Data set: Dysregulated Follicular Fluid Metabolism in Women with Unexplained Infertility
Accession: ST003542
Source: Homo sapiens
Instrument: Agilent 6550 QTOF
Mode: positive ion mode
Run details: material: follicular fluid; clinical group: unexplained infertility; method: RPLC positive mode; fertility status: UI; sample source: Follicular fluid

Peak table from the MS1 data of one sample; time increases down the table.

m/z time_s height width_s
666.2541 1017 4.8e3 22
459.2415 1017 4.5e3 22
281.6580 1017 4.1e3 16
504.3371 1017 4.1e3 31
734.2543 1017 4.0e3 16
562.2516 1017 3.7e3 17
590.3117 1017 3.6e3 22
516.3022 1017 3.6e3 16
235.1740 1017 3.3e3 36
635.2279 1017 3.1e3 16
716.2398 1017 3.0e3 16
528.3171 1017 3.0e3 17
596.2636 1017 3.0e3 16
538.3761 1017 2.7e3 19
552.3923 1017 2.4e3 15
526.3191 1017 2.4e3 22
602.2804 1017 2.3e3 16
646.1861 1017 1.6e3 16
632.2512 1017 1.6e3 16
240.0933 1017 1.3e3 24
706.2252 1019 1.5e4 22
726.2295 1019 1.3e4 22
267.6430 1019 1.2e4 22
609.2197 1019 1.0e4 22
534.2877 1019 8.3e3 22
576.2713 1019 8.1e3 22
515.3058 1019 7.8e3 16
611.2320 1019 7.8e3 22
580.2836 1019 6.8e3 22
279.6426 1019 5.9e3 16
690.2139 1019 5.6e3 22
750.2288 1019 5.4e3 22
621.1959 1019 5.3e3 16
633.2192 1019 5.2e3 16
296.6635 1019 5.2e3 16
688.2137 1019 5.2e3 16
508.3326 1019 4.4e3 24
280.6502 1019 4.0e3 16
634.2268 1019 4.0e3 16
628.2129 1019 3.8e3 22
668.2512 1019 3.6e3 16
623.1940 1019 3.4e3 16
700.2303 1019 3.4e3 16
604.2932 1019 3.2e3 16
600.2760 1019 3.1e3 16
594.2542 1019 3.0e3 16
598.2826 1019 2.7e3 37
630.2097 1019 2.7e3 16
636.2304 1019 2.7e3 16
291.6421 1019 2.6e3 16
681.1526 1019 2.5e3 16
679.1539 1019 2.4e3 16
645.1933 1019 2.4e3 16
686.1709 1019 2.3e3 16
618.2531 1019 2.2e3 16
554.2777 1019 1.9e3 16
564.3072 1019 1.6e3 16
343.2897 1019 1.5e3 16
102.0897 1019 1.4e3 29
243.1789 1023 1.8e3 26
127.0974 1023 1.7e3 16
188.0645 1023 1.0e3 84
194.1141 1028 6.1e3 32
144.0991 1028 5.5e3 42
308.7571 1028 1.6e3 18
333.0988 1028 1.4e3 29
120.0810 1028 1.2e3 35
202.1765 1028 1.2e3 26
190.8441 1028 1.1e3 30
248.8020 1028 8.7e2 18
130.0842 1028 8.4e2 41
115.0755 1028 7.3e2 34
152.0538 1032 6.4e3 41
202.0402 1032 2.1e3 240
137.0612 1032 1.8e3 22
132.0997 1032 1.5e3 30
250.7987 1032 1.5e3 18
195.1336 1032 1.1e3 57
201.0981 1032 1.0e3 35
215.0549 1032 7.8e2 29
172.1662 1032 6.8e2 21
317.2384 1032 6.0e2 184
182.9825 1036 1.6e3 109
173.0079 1036 1.3e3 35
165.0874 1036 1.1e3 45
146.0579 1036 8.5e2 26
185.0250 1036 7.3e2 36
197.0753 1036 5.6e2 26
123.1143 1036 5.4e2 25
113.1053 1041 2.9e3 36
144.9936 1041 1.8e3 151
326.9110 1041 8.0e2 41
178.1187 1041 7.8e2 21
195.0598 1041 6.2e2 26
194.0050 1041 6.1e2 33
173.1264 1041 5.4e2 21
193.0781 1046 4.0e3 33
108.0553 1046 3.0e3 69
195.0326 1046 2.8e3 37
207.0771 1046 2.6e3 33
